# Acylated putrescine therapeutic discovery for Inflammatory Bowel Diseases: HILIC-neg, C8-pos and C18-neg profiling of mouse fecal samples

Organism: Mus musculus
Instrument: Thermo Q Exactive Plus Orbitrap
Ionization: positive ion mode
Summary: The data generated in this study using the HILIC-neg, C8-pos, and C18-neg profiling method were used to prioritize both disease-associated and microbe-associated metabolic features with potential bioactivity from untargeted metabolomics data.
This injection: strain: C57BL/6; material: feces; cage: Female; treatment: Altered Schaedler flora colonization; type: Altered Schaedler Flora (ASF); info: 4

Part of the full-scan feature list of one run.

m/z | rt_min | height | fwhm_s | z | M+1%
782.555 | 5.69 | 2.7e5 | 5 | 2 | 89
804.568 | 5.69 | 2.2e5 | 6 | - | -
442.401 | 5.70 | 1.8e5 | 5 | - | -
456.442 | 5.70 | 3.3e5 | 4 | 1 | 33
636.554 | 5.70 | 6.6e5 | 5 | - | -
322.251 | 5.70 | 5.1e5 | 5 | 1 | 21
760.542 | 5.70 | 2.3e5 | 7 | 2 | 116
606.749 | 5.70 | 2.2e5 | 6 | - | -
349.294 | 5.70 | 1.8e5 | 4 | - | -
715.501 | 5.71 | 4.4e5 | 4 | - | -
483.381 | 5.71 | 2.5e5 | 4 | 1 | 39
716.514 | 5.71 | 2.0e5 | 7 | 1 | 40
302.938 | 5.71 | 2.0e5 | 6 | - | -
234.950 | 5.71 | 1.8e5 | 6 | - | -
356.292 | 5.71 | 2.4e5 | 5 | - | -
288.922 | 5.71 | 2.4e5 | 7 | - | -
636.981 | 5.71 | 1.9e5 | 8 | - | -
348.290 | 5.72 | 7.7e5 | 4 | - | -
296.220 | 5.72 | 7.7e5 | 7 | - | -
739.031 | 5.72 | 2.4e5 | 6 | - | -
513.039 | 5.72 | 2.0e5 | 8 | 3 | 84
455.335 | 5.72 | 2.0e5 | 5 | 1 | 30
435.347 | 5.72 | 2.6e5 | 5 | 1 | 32
252.046 | 5.72 | 2.4e5 | 7 | - | -
636.479 | 5.73 | 2.8e5 | 8 | - | -
664.586 | 5.73 | 7.4e5 | 4 | 1 | 46
738.529 | 5.74 | 2.5e5 | 7 | - | -
717.018 | 5.74 | 1.9e5 | 5 | - | -
457.185 | 5.75 | 2.5e5 | 4 | - | -
538.387 | 5.76 | 3.6e5 | 4 | 1 | 31
576.394 | 5.76 | 2.1e5 | 5 | - | -
717.614 | 5.76 | 1.9e5 | 4 | 1 | 47
569.478 | 5.77 | 3.1e5 | 4 | 1 | 38
305.245 | 5.77 | 2.5e5 | 2 | - | -
582.091 | 5.77 | 1.8e5 | 5 | - | -
523.361 | 5.77 | 2.0e5 | 3 | - | -
351.227 | 5.77 | 1.9e5 | 2 | - | -
334.310 | 5.78 | 5.1e5 | 10 | - | -
379.263 | 5.78 | 2.5e5 | 3 | - | -
389.197 | 5.78 | 7.8e5 | 3 | 1 | 26
609.484 | 5.78 | 3.1e5 | 2 | 1 | 37
625.448 | 5.79 | 9.2e5 | 2 | 1 | 52
381.231 | 5.79 | 7.0e5 | 3 | 1 | 24
508.376 | 5.79 | 4.9e5 | 4 | - | -
395.214 | 5.79 | 3.5e5 | 3 | - | -
353.237 | 5.79 | 3.4e5 | 3 | 1 | 18
403.213 | 5.79 | 3.3e5 | 4 | - | -
367.216 | 5.79 | 3.2e5 | 3 | 1 | 27
374.307 | 5.79 | 3.0e5 | 4 | - | -
645.466 | 5.79 | 2.6e5 | 2 | - | -
693.436 | 5.79 | 2.4e5 | 3 | - | -
631.465 | 5.79 | 2.3e5 | 2 | 1 | 39
581.757 | 5.79 | 2.1e5 | 5 | - | -
929.687 | 5.79 | 2.1e5 | 2 | 1 | 56
363.286 | 5.79 | 2.0e5 | 2 | - | -
711.575 | 5.79 | 1.1e6 | 5 | 1 | 49
406.297 | 5.79 | 5.9e5 | 3 | - | -
685.535 | 5.79 | 5.8e5 | 3 | 1 | 43
719.561 | 5.79 | 3.2e5 | 3 | - | -
227.183 | 5.79 | 3.0e5 | 32 | - | -
380.247 | 5.79 | 2.2e5 | 3 | - | -
421.309 | 5.80 | 4.4e5 | 3 | - | -
596.745 | 5.80 | 3.9e5 | 2 | - | -
339.220 | 5.80 | 1.9e5 | 3 | - | -
552.406 | 5.80 | 2.5e5 | 2 | - | -
679.518 | 5.81 | 8.3e5 | 2 | 1 | 49
425.305 | 5.81 | 5.4e5 | 6 | - | -
513.303 | 5.81 | 3.7e5 | 3 | 1 | 36
714.606 | 5.81 | 2.8e5 | 2 | - | -
764.604 | 5.81 | 2.8e5 | 2 | - | -
613.450 | 5.81 | 2.3e5 | 3 | - | -
611.755 | 5.81 | 2.2e5 | 3 | 3 | 72
448.344 | 5.81 | 2.2e5 | 2 | - | -
582.404 | 5.81 | 2.1e5 | 1 | - | -
508.347 | 5.82 | 6.8e5 | 3 | - | -
597.080 | 5.82 | 5.9e5 | 3 | - | -
468.345 | 5.82 | 3.8e5 | 2 | - | -
258.206 | 5.82 | 6.0e5 | 34 | - | -
576.747 | 5.82 | 3.9e5 | 1 | - | -
779.618 | 5.82 | 2.3e5 | 2 | - | -
784.666 | 5.82 | 1.0e6 | 3 | 1 | 27
1037.827 | 5.82 | 6.3e5 | 3 | 1 | 85
460.415 | 5.82 | 4.9e5 | 2 | - | -
612.447 | 5.82 | 4.3e5 | 5 | - | -
747.505 | 5.82 | 4.3e5 | 2 | 1 | 54
755.656 | 5.82 | 3.4e5 | 2 | - | -
642.603 | 5.82 | 3.2e5 | 3 | - | -
757.655 | 5.83 | 6.9e5 | 2 | - | -
782.667 | 5.83 | 5.8e5 | 2 | - | -
605.763 | 5.83 | 3.1e5 | 3 | - | -
447.346 | 5.84 | 4.4e5 | 3 | - | -
576.412 | 5.84 | 2.5e5 | 2 | - | -
815.592 | 5.85 | 9.9e5 | 3 | - | -
738.102 | 5.85 | 6.3e5 | 1 | - | -
392.365 | 5.85 | 4.6e5 | 3 | - | -
763.565 | 5.86 | 7.6e5 | 5 | - | -
818.566 | 5.86 | 8.2e5 | 5 | - | -
269.275 | 5.87 | 1.1e6 | 5 | - | -
765.571 | 5.87 | 7.1e5 | 2 | - | -
384.307 | 5.87 | 7.8e5 | 8 | - | -
725.610 | 5.90 | 7.4e5 | 5 | - | -
869.563 | 5.90 | 5.4e5 | 2 | - | -
532.387 | 5.90 | 5.2e5 | 4 | - | -
307.263 | 5.90 | 3.6e5 | 3 | - | -
285.242 | 5.90 | 2.3e5 | 16 | - | -
741.517 | 5.91 | 4.6e5 | 3 | - | -
425.305 | 5.91 | 4.4e5 | 5 | - | -
324.289 | 5.91 | 4.0e5 | 3 | - | -
448.344 | 5.91 | 3.9e5 | 2 | - | -
642.603 | 5.91 | 3.8e5 | 3 | - | -
790.066 | 5.92 | 3.7e5 | 1 | - | -
755.656 | 5.92 | 3.7e5 | 2 | - | -
579.243 | 5.92 | 3.7e5 | 5 | - | -
714.606 | 5.92 | 3.1e5 | 2 | - | -
509.350 | 5.92 | 2.5e5 | 2 | - | -
417.357 | 5.93 | 9.8e5 | 6 | - | -
511.256 | 5.93 | 8.2e5 | 6 | - | -
665.500 | 5.93 | 4.1e5 | 4 | - | -
364.257 | 5.93 | 2.6e5 | 2 | - | -
466.275 | 5.93 | 2.5e5 | 2 | - | -
420.349 | 5.93 | 1.9e5 | 3 | - | -
508.348 | 5.94 | 7.4e5 | 5 | - | -
525.271 | 5.94 | 4.0e5 | 3 | - | -
507.351 | 5.94 | 2.7e5 | 2 | - | -
350.306 | 5.94 | 2.6e5 | 2 | - | -
764.606 | 5.94 | 2.6e5 | 2 | - | -
533.237 | 5.94 | 2.5e5 | 2 | - | -
407.294 | 5.94 | 1.0e6 | 6 | - | -
423.268 | 5.94 | 2.3e5 | 4 | - | -
758.659 | 5.94 | 2.2e5 | 2 | - | -
278.233 | 5.94 | 2.0e5 | 4 | - | -
745.537 | 5.94 | 1.9e5 | 3 | - | -
243.196 | 5.94 | 1.8e5 | 5 | - | -
779.619 | 5.95 | 2.6e5 | 4 | 1 | 49
420.314 | 5.95 | 1.9e5 | 3 | - | -
384.347 | 5.95 | 2.8e5 | 5 | - | -
450.395 | 5.95 | 2.0e5 | 3 | - | -
513.303 | 5.95 | 4.2e5 | 4 | - | -
406.297 | 5.95 | 2.8e5 | 5 | - | -
430.370 | 5.96 | 3.3e5 | 3 | - | -
711.575 | 5.97 | 9.0e5 | 7 | 1 | 44
594.413 | 5.97 | 4.4e5 | 4 | 1 | 30
464.410 | 5.97 | 2.6e5 | 3 | - | -
432.360 | 5.97 | 2.0e5 | 3 | - | -
330.337 | 5.97 | 3.8e5 | 147 | - | -
455.350 | 5.98 | 5.2e5 | 5 | 1 | 36
421.310 | 5.98 | 3.8e5 | 5 | - | -
601.103 | 5.98 | 3.0e5 | 3 | - | -
616.093 | 5.99 | 3.6e5 | 5 | 1 | 34
664.586 | 5.99 | 2.7e5 | 8 | 1 | 43
377.267 | 5.99 | 1.9e5 | 30 | - | -
586.429 | 5.99 | 2.4e5 | 2 | 3 | 66
616.427 | 6.00 | 3.2e5 | 7 | - | -
479.313 | 6.00 | 2.0e5 | 4 | - | -
302.938 | 6.01 | 2.0e5 | 19 | - | -
407.314 | 6.02 | 3.0e5 | 4 | - | -
625.112 | 6.02 | 2.0e5 | 7 | 3 | 89
465.442 | 6.02 | 1.8e5 | 5 | 1 | 40
630.768 | 6.03 | 2.2e5 | 7 | 3 | 96
771.575 | 6.03 | 9.8e5 | 3 | - | -
610.436 | 6.03 | 2.2e5 | 4 | - | -
449.338 | 6.03 | 6.6e5 | 4 | 1 | 25
626.464 | 6.04 | 2.7e5 | 4 | - | -
626.349 | 6.04 | 2.4e5 | 4 | 1 | 47
279.159 | 6.04 | 5.6e5 | 6 | 1 | 22
772.579 | 6.04 | 4.9e5 | 4 | 1 | 33
429.241 | 6.04 | 4.6e5 | 4 | 1 | 31
596.095 | 6.04 | 2.4e5 | 6 | 3 | 68
610.771 | 6.05 | 2.0e5 | 6 | - | -
595.760 | 6.06 | 2.7e5 | 7 | - | -
367.369 | 6.06 | 3.6e5 | 5 | 1 | 27
566.409 | 6.06 | 3.0e5 | 6 | 3 | 88
581.085 | 6.07 | 3.3e5 | 5 | 3 | 84
319.300 | 6.07 | 2.2e5 | 5 | 1 | 26
552.403 | 6.08 | 5.0e5 | 5 | 1 | 27
551.734 | 6.08 | 2.4e5 | 7 | - | -
649.803 | 6.08 | 1.8e5 | 7 | - | -
796.570 | 6.09 | 1.9e5 | 7 | - | -
566.349 | 6.09 | 2.9e5 | 27 | - | -
537.059 | 6.10 | 1.9e5 | 6 | 3 | 107
486.431 | 6.11 | 2.9e5 | 5 | 1 | 39
650.139 | 6.11 | 1.8e5 | 6 | 3 | 81
552.068 | 6.11 | 1.8e5 | 6 | - | -
635.127 | 6.11 | 2.3e5 | 6 | 3 | 80
511.283 | 6.11 | 5.6e5 | 5 | 1 | 28
695.023 | 6.11 | 3.0e5 | 9 | - | -
350.306 | 6.11 | 2.6e5 | 5 | 1 | 26
583.397 | 6.14 | 3.6e5 | 9 | - | -
620.452 | 6.14 | 2.1e5 | 6 | 3 | 92
388.342 | 6.15 | 3.3e5 | 5 | 1 | 30
694.521 | 6.15 | 3.1e5 | 9 | - | -
393.298 | 6.15 | 7.8e5 | 4 | 1 | 26
402.358 | 6.15 | 3.0e5 | 5 | 1 | 25
605.777 | 6.15 | 2.0e5 | 6 | - | -
468.358 | 6.16 | 9.5e5 | 4 | - | -
464.410 | 6.16 | 4.0e5 | 5 | - | -
606.111 | 6.16 | 2.1e5 | 7 | - | -
408.309 | 6.17 | 8.8e5 | 33 | - | -
485.340 | 6.17 | 6.5e5 | 4 | 1 | 30
446.376 | 6.17 | 4.8e5 | 5 | - | -
445.368 | 6.17 | 1.9e5 | 6 | - | -
682.448 | 6.17 | 1.9e5 | 5 | - | -
591.435 | 6.17 | 2.2e5 | 6 | - | -
324.326 | 6.18 | 3.6e5 | 5 | 1 | 23
576.426 | 6.18 | 2.1e5 | 6 | 3 | 84
644.458 | 6.18 | 2.0e5 | 4 | 3 | 81
635.438 | 6.18 | 2.0e5 | 6 | - | -
591.101 | 6.19 | 1.9e5 | 8 | - | -
373.332 | 6.19 | 4.6e5 | 4 | 1 | 24
441.337 | 6.19 | 4.0e5 | 4 | 1 | 33
369.241 | 6.19 | 2.3e5 | 27 | - | -
415.357 | 6.20 | 7.7e5 | 5 | - | -
484.473 | 6.20 | 3.7e5 | 4 | 1 | 32
472.379 | 6.20 | 3.3e5 | 4 | 1 | 30
629.784 | 6.21 | 2.2e5 | 6 | 3 | 103
601.101 | 6.21 | 1.8e5 | 6 | - | -
449.154 | 6.21 | 5.4e5 | 28 | - | -
437.339 | 6.21 | 4.0e5 | 5 | 1 | 31
615.107 | 6.21 | 2.6e5 | 7 | 3 | 100
519.360 | 6.21 | 2.2e5 | 16 | - | -
395.368 | 6.22 | 3.7e5 | 4 | 1 | 33
252.046 | 6.23 | 2.4e5 | 28 | - | -
425.305 | 6.23 | 1.8e5 | 6 | 1 | 31
447.383 | 6.23 | 3.3e5 | 6 | 1 | 35
571.416 | 6.24 | 2.2e5 | 5 | - | -
427.282 | 6.24 | 2.0e5 | 7 | - | -
600.432 | 6.24 | 2.9e5 | 6 | 3 | 103
585.757 | 6.24 | 2.5e5 | 7 | 3 | 94
586.426 | 6.26 | 1.8e5 | 4 | - | -
571.081 | 6.26 | 2.1e5 | 5 | - | -
417.372 | 6.27 | 6.2e5 | 6 | 1 | 33
405.300 | 6.27 | 6.0e5 | 8 | 1 | 25
399.362 | 6.27 | 2.9e5 | 5 | 1 | 32
436.341 | 6.27 | 1.8e5 | 15 | - | -
331.261 | 6.28 | 8.5e5 | 4 | 1 | 22
263.237 | 6.28 | 7.3e5 | 4 | 1 | 19
439.355 | 6.28 | 3.7e5 | 4 | 1 | 26
654.474 | 6.28 | 2.2e5 | 7 | 3 | 98
391.213 | 6.28 | 6.3e5 | 4 | - | -
323.226 | 6.28 | 5.7e5 | 5 | - | -
383.247 | 6.28 | 3.9e5 | 4 | 1 | 22
278.246 | 6.28 | 3.7e5 | 25 | 1 | 20
329.243 | 6.28 | 3.6e5 | 2 | 1 | 21
607.497 | 6.28 | 3.1e5 | 3 | 1 | 45
355.252 | 6.28 | 2.8e5 | 4 | 1 | 23
629.480 | 6.28 | 2.4e5 | 3 | 1 | 41
405.229 | 6.28 | 2.3e5 | 4 | - | -
245.226 | 6.28 | 2.2e5 | 4 | - | -
369.231 | 6.28 | 2.0e5 | 4 | - | -
497.377 | 6.28 | 1.9e5 | 7 | - | -
266.173 | 6.29 | 7.4e5 | 4 | 1 | 14
256.227 | 6.29 | 3.3e5 | 5 | 1 | 19
556.406 | 6.29 | 2.0e5 | 7 | 3 | 88
669.150 | 6.29 | 1.8e5 | 7 | 3 | 90
306.277 | 6.29 | 7.7e5 | 27 | 1 | 22
425.378 | 6.29 | 2.1e5 | 5 | - | -
354.270 | 6.30 | 9.1e5 | 29 | - | -
449.339 | 6.30 | 7.8e5 | 5 | - | -
238.067 | 6.30 | 4.6e5 | 28 | - | -
723.542 | 6.31 | 4.0e5 | 9 | 2 | 82
459.201 | 6.31 | 2.6e5 | 6 | - | -
450.343 | 6.31 | 2.3e5 | 4 | - | -
428.361 | 6.31 | 4.7e5 | 5 | - | -
444.382 | 6.31 | 3.7e5 | 8 | 1 | 30
639.799 | 6.31 | 2.2e5 | 7 | 3 | 99
625.124 | 6.32 | 2.4e5 | 5 | 3 | 101
343.321 | 6.34 | 3.9e5 | 4 | 1 | 21
688.500 | 6.34 | 3.4e5 | 7 | 1 | 47
610.783 | 6.35 | 2.4e5 | 7 | - | -
362.363 | 6.35 | 8.9e5 | 4 | 1 | 26
580.401 | 6.35 | 4.4e5 | 3 | 1 | 35
383.292 | 6.35 | 2.4e5 | 3 | 1 | 22
376.378 | 6.35 | 1.9e5 | 4 | 1 | 37
343.369 | 6.36 | 1.9e5 | 5 | - | -
610.448 | 6.36 | 2.4e5 | 6 | - | -
595.773 | 6.36 | 2.2e5 | 6 | 3 | 82
334.308 | 6.37 | 7.5e5 | 5 | 1 | 24
465.371 | 6.37 | 2.0e5 | 7 | - | -
747.535 | 6.37 | 1.9e5 | 5 | 1 | 38
634.454 | 6.38 | 2.7e5 | 8 | 3 | 90
632.395 | 6.38 | 2.2e5 | 5 | 1 | 48
547.390 | 6.38 | 1.8e5 | 4 | - | -
415.357 | 6.39 | 2.5e5 | 5 | 1 | 22
581.097 | 6.39 | 2.2e5 | 3 | 3 | 78
488.447 | 6.39 | 9.2e5 | 5 | 1 | 38
703.508 | 6.39 | 3.1e5 | 7 | 2 | 55
649.130 | 6.39 | 2.0e5 | 6 | 3 | 108
620.113 | 6.40 | 2.4e5 | 9 | 3 | 73
681.495 | 6.41 | 2.7e5 | 4 | 2 | 74
566.422 | 6.41 | 1.8e5 | 6 | 3 | 80
659.482 | 6.41 | 4.1e5 | 7 | 2 | 52
585.432 | 6.42 | 2.2e5 | 5 | 1 | 58
613.387 | 6.43 | 3.5e5 | 4 | - | -
605.104 | 6.43 | 2.3e5 | 7 | 3 | 106
810.495 | 6.43 | 4.5e5 | 4 | 1 | 51
637.469 | 6.43 | 3.0e5 | 4 | 2 | 67
619.779 | 6.43 | 3.0e5 | 6 | - | -
467.329 | 6.44 | 2.1e5 | 4 | 1 | 37
425.341 | 6.44 | 1.8e5 | 6 | 1 | 32
664.437 | 6.44 | 3.2e5 | 4 | 1 | 49
688.832 | 6.45 | 2.4e5 | 5 | - | -
593.441 | 6.45 | 2.2e5 | 4 | 2 | 83
615.456 | 6.45 | 3.7e5 | 7 | 2 | 56
474.431 | 6.45 | 2.0e5 | 5 | - | -
934.747 | 6.46 | 5.0e5 | 3 | - | -
495.364 | 6.46 | 2.6e5 | 4 | - | -
674.490 | 6.46 | 1.9e5 | 5 | - | -
571.429 | 6.46 | 3.4e5 | 5 | - | -
605.773 | 6.47 | 2.3e5 | 7 | - | -
494.361 | 6.47 | 9.0e5 | 4 | - | -
590.428 | 6.47 | 3.1e5 | 4 | 3 | 72
561.412 | 6.47 | 2.5e5 | 6 | - | -
575.753 | 6.47 | 2.4e5 | 7 | 3 | 119
788.689 | 6.48 | 7.9e5 | 3 | 1 | 62
718.632 | 6.48 | 5.2e5 | 6 | 1 | 46
753.565 | 6.48 | 2.9e5 | 7 | - | -
935.750 | 6.48 | 3.4e5 | 3 | - | -
622.633 | 6.48 | 2.7e5 | 5 | - | -
673.822 | 6.48 | 2.4e5 | 5 | 3 | 130
447.403 | 6.48 | 2.0e5 | 6 | - | -
690.601 | 6.48 | 3.7e5 | 6 | 1 | 62
549.416 | 6.48 | 3.0e5 | 3 | 2 | 33
436.415 | 6.48 | 2.1e5 | 5 | - | -
546.400 | 6.48 | 2.0e5 | 11 | - | -
561.078 | 6.48 | 1.8e5 | 5 | - | -
752.563 | 6.49 | 6.0e5 | 8 | 2 | 90
732.661 | 6.49 | 3.8e5 | 4 | 1 | 52
393.334 | 6.49 | 3.6e5 | 4 | - | -
496.377 | 6.49 | 3.4e5 | 4 | - | -
302.938 | 6.49 | 2.4e5 | 134 | - | -
437.447 | 6.49 | 2.1e5 | 5 | - | -
774.576 | 6.49 | 2.1e5 | 9 | 2 | 85
355.368 | 6.49 | 2.0e5 | 3 | - | -
766.707 | 6.49 | 1.8e5 | 3 | - | -
778.632 | 6.49 | 7.4e5 | 9 | - | -
446.400 | 6.49 | 6.5e5 | 6 | - | -
759.672 | 6.49 | 5.7e5 | 4 | 1 | 60
621.630 | 6.49 | 4.7e5 | 6 | - | -
303.304 | 6.49 | 3.8e5 | 4 | - | -
659.815 | 6.49 | 2.7e5 | 5 | - | -
593.598 | 6.49 | 2.7e5 | 5 | 1 | 62
282.279 | 6.49 | 2.4e5 | 6 | - | -
240.232 | 6.49 | 2.2e5 | 5 | - | -
683.154 | 6.49 | 2.2e5 | 5 | - | -
576.422 | 6.49 | 2.1e5 | 5 | - | -
601.682 | 6.49 | 2.0e5 | 2 | - | -
698.164 | 6.49 | 1.9e5 | 6 | - | -
659.146 | 6.50 | 4.4e5 | 2 | - | -
644.469 | 6.50 | 3.5e5 | 3 | 3 | 79
398.374 | 6.50 | 3.1e5 | 4 | - | -
422.294 | 6.50 | 2.7e5 | 4 | - | -
383.400 | 6.50 | 2.0e5 | 4 | - | -
643.612 | 6.50 | 1.8e5 | 5 | - | -
411.431 | 6.51 | 3.4e5 | 4 | - | -
601.430 | 6.51 | 2.0e5 | 3 | - | -
378.296 | 6.51 | 1.9e5 | 6 | - | -
629.795 | 6.51 | 3.3e5 | 7 | - | -
507.720 | 6.51 | 3.0e5 | 5 | - | -
704.630 | 6.51 | 2.7e5 | 4 | - | -
668.814 | 6.52 | 2.3e5 | 4 | - | -
615.788 | 6.52 | 1.8e5 | 7 | - | -
712.842 | 6.52 | 1.8e5 | 3 | - | -
779.635 | 6.52 | 4.5e5 | 9 | 1 | 31
508.055 | 6.52 | 2.2e5 | 9 | - | -
697.829 | 6.52 | 1.8e5 | 4 | - | -
411.336 | 6.53 | 7.4e5 | 4 | - | -
413.378 | 6.53 | 5.0e5 | 5 | 1 | 39
426.306 | 6.53 | 3.3e5 | 3 | - | -
453.370 | 6.53 | 3.3e5 | 13 | - | -
483.378 | 6.53 | 2.0e5 | 2 | - | -
539.287 | 6.53 | 1.9e5 | 5 | - | -
683.488 | 6.53 | 1.8e5 | 6 | 3 | 93
431.389 | 6.53 | 1.1e6 | 5 | 1 | 31
295.300 | 6.53 | 5.2e5 | 4 | 1 | 34
444.385 | 6.53 | 4.7e5 | 4 | 1 | 26
615.119 | 6.53 | 3.6e5 | 3 | 1 | 29
448.415 | 6.53 | 3.6e5 | 5 | 1 | 40
724.683 | 6.53 | 3.4e5 | 3 | 1 | 54
630.129 | 6.53 | 3.3e5 | 7 | 3 | 88
471.299 | 6.53 | 3.2e5 | 3 | - | -
712.414 | 6.53 | 2.6e5 | 4 | - | -
668.478 | 6.53 | 2.1e5 | 5 | - | -
435.325 | 6.54 | 3.0e5 | 4 | - | -
767.637 | 6.54 | 2.7e5 | 4 | 1 | 45
477.316 | 6.54 | 2.4e5 | 3 | - | -
410.318 | 6.54 | 5.7e5 | 8 | - | -
430.370 | 6.54 | 4.1e5 | 3 | 1 | 43
737.530 | 6.54 | 2.1e5 | 5 | - | -
654.135 | 6.55 | 3.2e5 | 3 | - | -
623.420 | 6.55 | 2.7e5 | 4 | - | -
706.397 | 6.55 | 2.3e5 | 4 | - | -
443.389 | 6.55 | 2.2e5 | 4 | - | -
973.759 | 6.55 | 1.9e5 | 3 | - | -
645.429 | 6.55 | 1.0e6 | 4 | 1 | 22
827.637 | 6.55 | 5.5e5 | 4 | 1 | 45
428.351 | 6.55 | 4.4e5 | 6 | 1 | 36
739.606 | 6.55 | 2.4e5 | 4 | 1 | 53
330.699 | 6.55 | 1.9e5 | 2 | - | -
971.753 | 6.56 | 7.4e5 | 3 | 1 | 50
922.747 | 6.56 | 6.6e5 | 5 | 1 | 53
